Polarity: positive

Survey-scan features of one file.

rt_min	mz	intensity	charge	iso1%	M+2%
0.27	265.146	5.0e4	1	10	40
0.27	203.223	3.7e5	1	9	-
0.28	129.139	9.4e4	1	7	-
0.29	112.111	5.8e4	1	7	-
0.30	146.164	4.9e4	1	8	-
0.31	110.008	3.4e5	1	12	12
0.31	128.019	2.0e5	-	-	-
0.31	242.002	1.5e5	1	26	26
0.31	245.234	7.4e4	1	13	-
0.31	123.040	6.1e4	1	17	12
0.31	260.010	4.4e4	-	-	-
0.31	257.979	4.1e4	-	-	-
0.31	239.969	4.6e4	-	-	-
0.31	198.941	4.4e4	1	14	-
0.32	130.085	1.1e5	1	6	-
0.32	288.923	4.7e4	-	-	-
0.32	236.073	3.3e4	-	-	-
0.33	242.926	1.2e5	-	-	-
0.33	207.051	7.8e4	-	-	-
0.33	191.077	6.9e4	1	6	-
0.33	304.897	5.8e4	1	7	-
0.33	343.029	5.6e4	1	8	-
0.33	320.872	4.7e4	-	-	-
0.33	122.924	1.7e5	-	-	-
0.33	274.877	1.5e5	-	-	-
0.33	478.840	1.4e5	-	-	-
0.33	394.878	1.1e5	-	-	-
0.33	446.894	8.6e4	-	-	-
0.33	410.853	8.4e4	-	-	-
0.33	190.913	7.9e4	-	-	-
0.33	378.904	6.6e4	-	-	-
0.33	530.857	6.0e4	1	6	-
0.33	546.832	5.8e4	1	5	-
0.33	494.818	5.3e4	-	-	-
0.33	598.843	5.3e4	-	-	-
0.33	223.026	5.2e4	-	-	-
0.33	614.818	5.0e4	-	-	-
0.33	174.938	4.6e4	-	-	-
0.33	682.805	4.0e4	-	-	-
0.33	158.963	3.7e4	-	-	-
0.33	359.003	3.6e4	-	-	-
0.33	750.797	3.6e4	-	-	-
0.33	666.836	3.5e4	-	-	-
0.33	734.821	3.1e4	-	-	-
0.34	462.866	1.2e5	1	6	15
0.34	206.886	6.7e4	-	-	-
0.34	235.059	3.9e4	-	-	-
0.34	196.879	4.7e4	-	-	-
0.34	223.947	3.5e4	-	-	-
0.35	296.069	1.1e5	-	-	-
0.35	180.904	4.2e4	-	-	-
0.35	201.934	3.3e4	-	-	-
0.35	104.106	1.0e6	1	4	-
0.35	203.054	3.9e5	1	5	-
0.35	175.119	2.7e5	-	-	-
0.35	222.031	5.4e4	-	-	-
0.35	206.056	4.0e4	-	-	-
0.35	169.986	3.2e4	-	-	-
0.35	156.076	3.1e4	-	-	-
0.36	184.074	5.5e5	1	4	-
0.36	130.050	1.4e5	1	5	-
0.36	198.085	3.6e4	-	-	-
0.36	241.032	3.4e4	-	-	-
0.36	162.113	1.5e6	1	6	-
0.36	159.076	1.1e5	1	6	-
0.36	219.047	6.2e4	-	-	-
0.36	148.060	4.8e4	1	7	-
0.37	118.086	9.1e5	1	4	-
0.37	98.985	5.1e5	-	-	-
0.37	112.999	4.3e4	-	-	-
0.37	274.097	3.1e5	1	10	-
0.38	132.077	1.8e6	1	4	-
0.38	332.100	6.1e5	1	8	1
0.38	274.093	3.2e5	1	9	-
0.38	348.072	3.2e5	1	8	6
0.38	146.118	2.5e5	1	6	-
0.38	287.246	2.2e5	1	13	1
0.38	292.104	1.3e5	1	10	2
0.38	90.053	8.8e4	1	2	-
0.38	370.058	7.8e4	1	11	6
0.38	354.080	5.7e4	1	9	-
0.38	310.115	3.9e4	1	11	-
0.38	689.220	6.6e4	1	22	-
0.38	116.070	6.1e4	1	5	-
0.38	244.082	4.9e4	-	-	-
0.38	102.091	3.8e4	-	-	-
0.38	314.087	3.7e4	1	10	-
0.38	705.196	3.4e4	1	20	11
0.39	134.119	3.4e5	1	5	-
0.39	144.103	1.4e5	-	-	-
0.39	285.176	7.3e4	-	-	-
0.39	230.097	3.1e4	1	20	-
0.40	160.134	7.0e4	1	8	-
0.40	139.049	3.5e4	1	11	-
0.41	204.124	4.1e5	1	7	-
0.42	136.932	3.8e4	-	-	-
0.42	203.054	3.4e4	-	-	-
0.43	177.957	1.6e5	-	-	-
0.52	84.960	9.3e5	-	-	-
0.52	232.930	9.0e4	-	-	-
0.52	279.097	5.9e4	1	15	-
0.52	316.056	3.2e4	-	-	-
0.54	113.036	1.2e5	-	-	-
0.54	139.049	9.7e4	-	-	-
0.55	124.040	2.9e5	1	5	-
0.55	226.961	4.5e4	-	-	-
0.55	201.007	4.0e4	1	6	-
0.56	219.020	1.8e5	-	-	-
0.56	174.993	1.4e5	1	4	-
0.56	169.037	9.0e4	-	-	-
0.56	110.012	3.9e4	-	-	-
0.56	237.027	3.8e4	-	-	-
0.56	113.964	3.6e4	1	6	4
0.56	152.003	3.1e4	-	-	-
0.56	204.123	3.1e5	1	7	-
0.57	134.118	3.5e4	-	-	-
0.57	123.057	5.4e5	-	-	-
0.58	133.032	8.7e4	-	-	-
0.58	150.059	4.1e4	-	-	-
0.60	137.048	3.4e6	-	-	-
0.60	138.048	2.3e5	-	-	-
0.60	159.030	2.0e5	-	-	-
0.60	137.319	6.1e4	-	-	-
0.60	220.999	1.2e5	1	7	2
0.60	119.035	7.3e4	-	-	-
0.68	153.041	4.9e5	1	5	-
0.68	348.070	5.4e4	1	11	-
0.68	236.995	3.5e4	-	-	-
0.76	202.180	8.0e4	1	10	-
0.81	152.057	3.2e4	-	-	-
0.84	329.027	3.4e4	-	-	-
0.84	267.059	4.8e4	1	9	-
0.86	136.078	2.0e5	-	-	-
0.86	165.056	1.5e5	1	8	-
0.86	182.081	1.4e5	1	8	-
0.86	123.044	7.8e4	1	7	-
0.86	119.049	5.9e4	1	8	-
0.86	147.044	5.4e4	1	9	-
0.89	299.154	3.6e4	1	14	-
1.00	132.102	5.9e4	1	7	-
1.00	216.056	4.7e4	1	7	-
1.02	214.920	1.0e6	1	4	-
1.02	84.960	9.8e5	-	-	-
1.02	344.880	1.9e5	-	-	-
1.02	238.887	1.1e5	-	-	-
1.02	241.982	3.8e4	-	-	-
1.22	299.154	4.8e4	1	14	5
1.25	268.103	1.3e5	1	10	-
1.25	136.063	4.3e4	-	-	-
1.47	152.057	3.8e4	-	-	-
1.47	307.045	9.4e4	1	9	7
1.48	137.047	3.5e5	1	5	-
1.48	291.070	2.7e5	1	9	1
1.48	559.150	5.0e4	1	20	4
1.52	214.920	9.7e5	-	-	-
1.52	84.960	9.1e5	1	1	-
1.52	344.880	1.8e5	-	-	-
1.52	238.886	9.9e4	-	-	-
1.53	214.090	7.4e4	1	10	-
1.57	236.070	3.2e4	-	-	-
1.66	173.078	1.1e5	1	6	1
1.74	143.998	1.2e5	1	3	-
1.85	254.096	3.9e4	1	14	-
1.85	299.154	1.6e6	1	10	3
1.85	127.552	6.5e4	-	-	-
1.85	160.053	5.5e4	-	-	-
1.85	236.083	3.3e4	-	-	-
1.86	224.097	3.8e4	1	12	-
1.88	153.041	7.8e4	-	-	-
1.91	120.082	2.4e6	1	8	-
1.91	166.086	4.2e5	1	8	-
1.91	103.055	3.3e5	1	6	-
1.91	250.038	3.9e4	-	-	-
1.91	95.050	3.8e4	1	6	-
1.91	118.065	3.5e4	-	-	-
1.93	320.096	4.8e4	1	11	-
1.94	313.170	4.3e4	1	16	5
1.97	488.235	5.6e4	1	18	-
1.98	286.158	1.5e5	1	12	4
1.98	227.084	4.1e4	-	-	-
2.02	214.920	9.1e5	1	4	-
2.02	84.960	8.7e5	-	-	-
2.02	298.044	7.1e4	-	-	-
2.02	241.980	3.5e4	-	-	-
2.11	217.107	9.3e5	1	6	1
2.11	220.117	5.1e4	1	7	-
2.13	230.141	1.1e5	1	11	-
2.19	286.158	1.3e5	-	-	-
2.22	315.151	1.1e6	1	12	3
2.22	297.171	5.5e4	2	33	-
2.23	365.213	5.4e4	2	36	-
2.24	302.195	3.1e4	1	15	-
2.26	185.015	3.2e4	-	-	-
2.26	391.230	1.2e5	3	57	-
2.27	286.123	4.2e4	1	14	-
2.30	261.133	1.7e5	-	-	-
2.30	371.122	4.1e5	1	12	6
2.30	163.536	7.4e4	2	14	-
2.30	326.063	5.2e4	-	-	-
2.32	349.207	1.3e5	1	16	4
2.33	485.358	5.8e4	1	23	4
2.33	243.184	4.5e4	1	5	-
2.34	188.071	1.0e6	1	9	1
2.34	146.060	1.3e5	1	8	-
2.34	118.066	7.3e4	1	7	-
2.34	438.588	5.2e4	3	61	-
2.34	205.097	4.1e4	1	12	-
2.35	414.907	4.0e4	3	63	-
2.44	305.158	9.1e4	1	11	-
2.44	284.185	5.8e4	-	-	-
2.50	522.289	3.4e4	2	52	-
2.52	214.920	1.2e6	1	3	-
2.52	84.960	9.9e5	-	-	-
2.52	298.045	7.6e4	-	-	-
2.52	213.986	4.8e4	-	-	-
2.53	125.987	1.9e5	-	-	-
2.54	195.087	3.8e4	-	-	-
2.55	268.154	7.1e4	-	-	-
2.56	349.184	7.3e4	1	13	-
2.56	327.200	3.2e4	1	16	-
2.60	993.498	5.5e4	1	11	-
2.60	679.068	4.6e4	-	-	-
2.60	679.207	3.9e4	-	-	-
2.60	678.928	3.6e4	-	-	-
2.60	792.075	3.5e4	-	-	-
2.60	834.746	3.5e4	-	-	-
2.60	679.355	3.1e4	-	-	-
2.61	709.937	4.3e5	1	1	-
2.61	710.078	3.9e5	-	-	-
2.61	710.220	2.9e5	-	-	-
2.61	828.091	2.8e5	-	-	-
2.61	709.795	2.8e5	1	6	-
2.61	827.926	1.9e5	3	139	-
2.61	828.421	1.8e5	-	-	-
2.61	710.362	1.7e5	-	-	-
2.61	621.449	1.0e5	-	-	-
2.61	621.321	9.5e4	-	-	-
2.61	709.650	8.8e4	1	42	-
2.61	710.506	8.3e4	-	-	-
2.61	621.573	7.5e4	-	-	-
2.61	621.195	6.8e4	2	54	-
2.61	993.704	6.0e4	-	-	-
2.61	827.752	5.9e4	-	-	-
2.61	834.414	5.3e4	1	7	-
2.61	621.695	4.8e4	-	-	-
2.61	993.304	4.0e4	1	30	-
2.61	993.908	3.9e4	-	-	-
2.61	834.249	3.6e4	3	122	-
2.61	715.358	3.5e4	-	-	-
2.61	715.499	3.3e4	-	-	-
2.62	316.212	3.4e5	1	13	1
2.66	393.208	5.9e4	1	14	-
2.67	388.253	4.0e4	1	15	-
2.70	372.104	4.2e4	-	-	-
2.71	758.973	3.5e4	1	5	-
2.71	461.014	3.1e4	2	49	-
2.73	302.098	3.2e4	1	14	8
2.75	432.279	7.1e4	1	17	3
2.75	437.235	6.7e4	1	15	-
2.76	599.389	3.9e4	1	30	5
2.78	397.227	4.7e4	2	41	-
2.84	476.305	8.0e4	1	18	3
2.84	481.261	5.9e4	1	18	3
2.85	307.483	4.5e4	2	23	-
2.91	520.332	8.0e4	1	19	-
2.91	525.287	5.0e4	1	20	-
2.96	97.992	4.8e4	-	-	-
2.97	564.358	6.0e4	1	23	-
2.97	569.313	3.7e4	1	21	-
2.99	459.479	4.5e4	-	-	-
2.99	459.231	4.5e4	2	53	-
3.00	666.347	5.4e4	1	7	-
3.00	666.547	4.9e4	-	-	-
3.00	666.748	3.3e4	-	-	-
3.02	214.919	9.9e5	1	4	-
3.02	84.960	8.8e5	-	-	-
3.02	186.924	1.8e5	-	-	-
3.02	232.930	9.0e4	-	-	-
3.02	298.045	5.3e4	-	-	-
3.04	608.385	3.7e4	1	25	5
3.06	689.113	6.0e4	-	-	-
3.06	551.694	4.4e4	-	-	-
3.06	689.311	4.4e4	-	-	-
3.06	689.511	3.9e4	-	-	-
3.06	861.383	3.3e4	-	-	-
3.06	551.896	3.1e4	-	-	-
3.07	258.215	8.8e4	2	31	-
3.07	515.419	4.3e4	1	29	5
3.08	268.190	6.8e4	1	13	-
3.10	675.105	3.5e4	1	7	-
3.10	674.904	3.3e4	1	16	-
3.10	843.626	3.1e4	2	55	-
3.12	470.761	4.3e4	2	51	-
3.16	239.088	4.0e4	1	9	-
3.17	182.191	1.3e5	1	10	-
3.18	241.105	6.5e4	1	9	-
3.21	430.242	4.4e4	1	20	-
3.26	695.762	3.2e4	1	11	-
3.33	705.227	5.1e4	-	-	-
3.33	185.114	4.4e4	1	7	-
3.33	769.152	6.0e4	-	-	-
3.33	769.336	4.9e4	-	-	-
3.34	705.392	3.3e4	-	-	-
3.36	846.064	6.0e4	-	-	-
3.36	769.245	6.0e4	-	-	-
3.36	846.169	5.1e4	-	-	-
3.36	769.426	4.3e4	-	-	-
3.36	939.955	4.7e4	-	-	-
3.36	940.179	3.8e4	-	-	-
3.52	214.920	9.4e5	1	4	-
3.52	84.960	7.8e5	-	-	-
3.52	279.094	4.4e4	1	18	-
3.54	171.148	4.1e4	1	11	-
3.55	218.212	1.1e5	1	11	-
3.60	695.880	3.3e4	2	67	-
3.61	432.201	4.1e4	1	22	-
3.62	233.080	1.2e5	1	9	-
3.64	142.976	3.3e4	-	-	-
3.71	593.333	7.3e5	1	26	-
3.72	591.316	1.4e5	1	29	-
3.73	595.346	6.4e4	1	29	-
3.78	914.097	4.4e4	1	7	-
3.78	914.296	4.1e4	-	-	-
3.78	761.748	3.6e4	3	118	-
3.78	913.893	3.1e4	1	20	-
3.78	761.913	4.4e4	-	-	-
3.85	167.086	1.3e5	1	12	-
3.91	758.567	3.6e4	-	-	-
3.96	721.292	4.5e4	-	-	-
3.96	890.769	3.8e4	-	-	-
3.96	721.433	3.2e4	-	-	-
3.97	757.306	4.9e4	-	-	-
3.97	797.161	4.8e4	-	-	-
3.97	688.548	4.4e4	-	-	-
4.01	214.920	8.7e5	-	-	-
4.01	84.960	8.1e5	-	-	-
4.21	471.183	6.4e4	1	17	-
4.27	246.244	1.0e5	-	-	-
4.28	435.167	1.4e5	1	17	46
4.28	187.127	8.4e4	1	10	4
4.40	261.110	8.6e4	1	14	-
4.51	214.920	8.9e5	1	4	-
4.51	84.960	8.2e5	-	-	-
4.51	298.046	3.7e4	-	-	-
4.66	158.154	1.1e5	1	8	-
4.79	142.976	3.2e4	-	-	-
4.86	309.132	5.9e4	1	13	-
4.90	274.276	3.7e5	1	14	1
4.90	299.183	3.2e4	1	14	-
4.91	97.992	3.9e4	-	-	-
4.92	230.246	3.3e4	1	14	-
4.95	290.271	8.2e4	1	14	-
4.97	616.177	2.3e6	1	33	6
4.97	616.431	1.0e5	1	19	-
4.97	614.182	8.1e4	1	31	-
4.97	616.627	3.2e4	1	18	-
4.97	700.130	3.2e4	1	36	-
5.01	214.920	9.1e5	-	-	-
5.01	84.960	8.2e5	-	-	-
5.06	200.239	3.7e4	1	13	-
5.11	491.229	3.7e4	1	21	52
5.11	215.158	3.3e4	1	12	-
5.11	242.285	2.1e5	1	13	-
5.21	230.249	4.6e4	1	15	-
5.30	277.079	2.2e5	1	10	-
5.33	387.323	5.0e4	1	19	3
5.45	238.112	3.5e4	2	23	-
5.45	459.245	7.7e5	1	19	2
5.45	475.221	1.5e5	1	20	7
5.45	459.465	3.7e4	-	-	-
5.48	413.337	6.1e4	1	23	3
5.50	468.310	5.4e4	1	21	-
5.50	302.306	3.3e4	1	19	-
5.51	84.960	7.8e5	-	-	-
5.51	279.096	4.1e4	-	-	-
5.51	215.923	3.4e4	-	-	-
5.52	214.090	4.5e4	-	-	-
5.52	125.987	1.6e5	-	-	-
5.62	354.284	9.6e4	1	15	2
5.62	359.239	6.9e4	1	15	3
5.62	337.105	1.8e5	1	15	2
5.63	468.310	8.0e5	1	17	2
5.63	253.633	1.2e5	2	20	-
5.63	104.107	7.7e4	1	5	-
5.63	490.290	6.6e4	1	18	7
5.63	468.530	3.4e4	1	4	-
5.69	494.322	5.1e4	-	-	-
5.72	282.281	1.2e5	1	16	-
5.74	289.143	9.5e4	1	12	2
5.78	452.278	4.5e4	1	21	-
5.80	494.326	8.5e5	1	15	2
5.80	266.638	1.2e5	2	24	-
5.80	516.307	5.5e4	1	21	5
5.80	494.550	3.2e4	1	5	-
5.81	266.641	1.1e5	-	-	-
5.81	372.309	4.2e4	1	19	-
5.82	304.300	4.3e4	1	19	-
5.83	482.324	4.3e4	1	22	-
5.83	255.193	3.5e4	-	-	-
5.84	299.222	1.8e5	-	-	-
